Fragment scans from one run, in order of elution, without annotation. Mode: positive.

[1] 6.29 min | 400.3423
85.0262   183
89.0589   229
99.1127   141
121.1062   150
125.0670   148
163.0765   164
227.8819   132
241.1694   127
249.1494   123
255.1086   118
257.2498   118
296.2945   169
385.2510   127
400.3436   999

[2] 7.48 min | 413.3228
106.0488   47
135.1151   34
159.1145   34
161.1276   29
199.1515   42
228.1857   31
239.1965   30
287.1997   37
351.2951   31
379.3264   48
395.3658   81
396.3692   37
411.3609   41
413.3230   999

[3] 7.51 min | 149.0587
105.0311   222
106.0354   117
110.0854   111
119.0434   130
121.0624   105
149.0600   999

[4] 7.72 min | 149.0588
100.0986   87
105.0321   273
123.9356   70
149.0598   999

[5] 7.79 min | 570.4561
113.1328   236
133.1038   176
170.1888   195
177.1133   291
189.1658   348
227.1572   179
296.1873   364
300.2184   229
372.2339   195
534.4391   211
536.4377   227
553.4232   220
554.4359   321
570.4589   999

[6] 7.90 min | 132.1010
85.9093   139
86.0942   659
87.1000   249
100.0152   170
113.9607   85
115.0924   137
118.9631   112
132.1004   999

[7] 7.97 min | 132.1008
82.0961   104
86.0935   621
87.0993   78
87.1022   104
101.0135   98
107.9000   38
109.0179   120
109.9664   57
110.0164   110
111.0195   143
116.9724   53
117.9613   68
132.1009   999

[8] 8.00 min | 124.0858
83.0589   76
86.9219   86
90.0633   85
124.0849   999

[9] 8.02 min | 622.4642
169.1245   68
207.9886   72
304.8792   60
342.2262   72
353.2508   61
365.1485   72
366.2299   148
378.2597   83
546.4570   63
606.8882   63
619.4372   147
619.8900   71
620.4437   423
622.4632   999

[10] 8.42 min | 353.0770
95.0138   598
95.0468   560
133.0787   462
169.1555   538
174.1558   628
185.8896   484
189.0850   462
199.0309   454
241.2062   515
295.3029   447
319.2296   538
332.2993   507
351.2130   999
353.0778   681

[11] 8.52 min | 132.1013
86.0949   581
87.0960   95
111.0215   104
132.1016   999

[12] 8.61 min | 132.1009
86.0954   999
111.0156   85
132.1013   980

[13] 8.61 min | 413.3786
93.0696   335
95.0863   330
145.0981   298
149.1366   440
159.1198   532
160.1198   298
171.1176   325
177.1234   298
203.1808   431
255.2072   394
395.3667   747
396.3777   390
411.3570   316
413.3824   999

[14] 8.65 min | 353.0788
99.0810   250
109.0990   354
177.1143   281
189.1179   250
253.1849   302
256.2560   255
269.1718   302
270.7296   323
285.0704   307
307.1047   270
333.2138   234
351.2102   999
351.2811   395
353.0779   859

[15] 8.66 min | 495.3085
85.9167   223
125.0981   230
148.1185   195
154.1001   223
157.1019   289
171.1132   202
189.9773   202
249.2121   261
251.1993   199
337.1083   282
452.3808   195
493.3076   329
493.3843   226
495.3073   999

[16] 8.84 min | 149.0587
91.0529   137
98.9644   135
105.0321   252
106.0375   105
110.1230   15
135.1022   85
149.0588   999

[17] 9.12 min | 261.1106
90.9732   158
115.0349   126
139.8309   15
149.0927   187
167.1399   158
181.0728   15
184.1053   128
205.0806   141
215.2175   25
215.2729   15
227.1572   158
227.1782   131
254.9022   138
261.1141   999

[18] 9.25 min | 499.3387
87.0432   75
112.0819   51
181.1233   43
239.0714   48
250.2548   48
261.1442   51
261.1681   52
297.2326   42
328.8944   55
345.1581   45
365.1911   42
497.3595   63
497.4308   59
499.3391   999

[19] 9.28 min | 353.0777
117.0971   260
158.9570   270
195.0824   302
217.0818   228
226.9532   274
249.1554   335
291.1196   237
333.1999   270
334.3106   367
335.3100   246
351.1727   274
351.2131   999
351.2573   265
353.0765   837

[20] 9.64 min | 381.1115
87.0462   435
105.0734   384
133.0833   555
169.0496   444
173.1552   418
176.0815   478
227.9818   512
229.9640   589
323.1843   469
335.2884   512
337.2094   461
338.1116   495
363.3189   999
379.1961   811

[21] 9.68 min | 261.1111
90.9752   123
97.0203   135
116.0329   217
143.1056   193
153.0878   175
158.9623   132
164.1162   138
176.0632   114
177.1172   199
187.1034   144
193.0171   147
202.1338   129
235.9930   180
261.1130   999

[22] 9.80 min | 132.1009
86.0949   999
114.0882   150
129.1706   81
132.1020   828

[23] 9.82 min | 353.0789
80.9456   120
90.9882   132
128.1444   148
129.0055   160
156.0605   136
167.0728   157
218.9232   130
226.9543   234
239.1543   141
273.1485   150
283.1468   127
313.1815   120
351.2157   592
353.0813   999

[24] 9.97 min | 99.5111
78.9970   208
79.0152   177
81.9955   103
87.0027   446
87.9276   120
88.0024   999
88.0199   238
89.0009   173
91.0093   94
91.9904   117
96.0062   164
97.0089   735
97.0277   103
98.0067   414

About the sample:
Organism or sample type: Homo sapiens
Instrument: maXis
Preparation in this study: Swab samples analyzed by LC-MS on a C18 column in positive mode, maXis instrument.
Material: skin swab, ear
Method: C18 column, positive mode, maXis
Project: Surferbiome London
